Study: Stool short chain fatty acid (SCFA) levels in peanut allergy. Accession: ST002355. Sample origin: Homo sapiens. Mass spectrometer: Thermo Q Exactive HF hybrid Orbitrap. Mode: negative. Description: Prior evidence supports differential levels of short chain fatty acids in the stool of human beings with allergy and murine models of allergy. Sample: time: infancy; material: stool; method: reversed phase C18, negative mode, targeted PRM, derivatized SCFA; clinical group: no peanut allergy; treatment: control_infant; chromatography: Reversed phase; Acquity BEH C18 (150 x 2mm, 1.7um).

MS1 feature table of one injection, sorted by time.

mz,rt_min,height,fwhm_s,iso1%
180.8125,6.47,5.1e3,12,-
360.9541,6.48,2.1e4,3,-
362.9518,6.48,1.5e4,4,-
332.0508,6.48,1.0e4,4,-
220.0728,6.48,7.9e3,3,-
235.0202,6.48,5.3e3,24,-
246.9367,6.48,5.2e3,11,-
327.0589,6.48,2.2e4,3,-
300.0398,6.48,8.9e3,3,-
208.8370,6.50,5.5e3,7,-
323.9098,6.50,5.2e3,6,-
207.8776,6.51,8.8e3,11,-
168.9233,6.51,5.5e3,23,-
252.0993,6.52,1.2e4,4,-
266.9903,6.52,5.1e3,9,-
174.9983,6.52,9.9e3,6,-
255.9223,6.52,5.6e3,4,-
266.0789,6.53,1.2e4,4,-
275.1871,6.53,1.8e4,2,-
206.0571,6.54,2.1e4,3,-
174.9143,6.54,9.2e3,11,-
247.0231,6.54,8.0e3,2,-
235.8616,6.55,2.0e4,11,-
187.0384,6.55,7.9e3,54,-
174.8286,6.56,5.5e3,13,-
266.9244,6.56,5.1e3,4,-
250.0838,6.57,8.1e3,3,-
336.0417,6.57,5.6e3,3,-
359.8719,6.58,5.2e3,2,-
211.9925,6.58,7.1e3,47,-
492.1824,6.58,5.5e3,10,-
161.0450,6.59,5.9e3,13,-
167.0708,6.60,5.4e3,12,-
236.7591,6.60,5.3e3,12,-
256.9555,6.60,5.4e3,22,-
311.8525,6.60,5.2e3,13,-
280.0945,6.61,1.9e4,3,-
268.0946,6.62,9.4e3,2,-
315.0281,6.62,5.2e3,6,-
230.9001,6.63,6.0e3,60,-
163.0395,6.63,5.3e3,8,-
313.0323,6.63,6.9e3,45,-
355.8626,6.63,6.1e3,22,-
194.8555,6.63,5.8e3,7,-
225.0620,6.63,5.7e3,34,-
283.9546,6.63,5.6e3,15,-
291.9033,6.64,1.1e4,3,-
377.9516,6.64,7.4e3,3,-
247.9637,6.64,6.7e3,2,-
160.9821,6.64,6.3e3,47,-
289.9063,6.64,1.7e4,3,-
359.9467,6.64,7.4e3,3,-
218.9824,6.64,6.3e3,15,-
171.9465,6.64,5.3e3,14,-
299.9351,6.65,2.2e4,3,-
252.0994,6.65,9.2e3,3,-
301.9317,6.65,7.9e3,2,-
201.0176,6.65,7.3e3,4,-
310.9635,6.65,6.9e3,2,-
269.8455,6.65,5.8e3,5,-
168.9234,6.65,5.7e3,17,-
432.2374,6.66,1.0e4,2,-
248.9995,6.66,6.4e3,32,-
156.9246,6.66,5.6e3,22,-
246.9367,6.66,5.3e3,11,-
235.9904,6.66,1.9e4,10,-
151.0394,6.66,1.2e4,13,-
386.2321,6.66,6.5e3,3,-
169.0497,6.66,5.5e3,7,-
257.0258,6.67,1.3e4,27,-
442.8950,6.67,7.5e3,65,-
187.8940,6.67,5.4e3,11,-
234.0524,6.68,1.3e4,3,-
423.2009,6.68,8.9e3,4,-
318.8755,6.68,5.8e3,53,-
301.0065,6.68,5.4e3,2,-
174.9966,6.69,9.8e3,10,-
181.9373,6.69,6.2e3,44,-
158.0816,6.69,6.2e3,19,-
231.8715,6.70,5.6e3,3,-
321.0186,6.70,5.1e3,1,-
399.0107,6.70,5.2e3,25,-
295.8823,6.71,7.0e3,21,-
238.0471,6.71,1.8e4,3,-
185.0274,6.71,5.7e3,29,-
411.8556,6.71,5.2e3,9,-
157.0864,6.71,6.9e3,62,-
326.9893,6.71,5.2e3,16,-
377.1952,6.72,1.6e4,2,-
440.1912,6.72,8.1e3,2,-
315.8338,6.73,9.6e3,65,-
222.9158,6.73,5.1e3,6,-
249.0326,6.74,2.4e4,4,-
264.0632,6.74,1.5e4,3,-
154.0139,6.75,1.2e4,5,-
292.1309,6.75,8.9e3,3,-
242.8749,6.75,5.7e3,7,-
222.0521,6.75,5.3e3,2,-
277.0676,6.75,5.3e3,1,-
210.9835,6.75,5.2e3,2,-
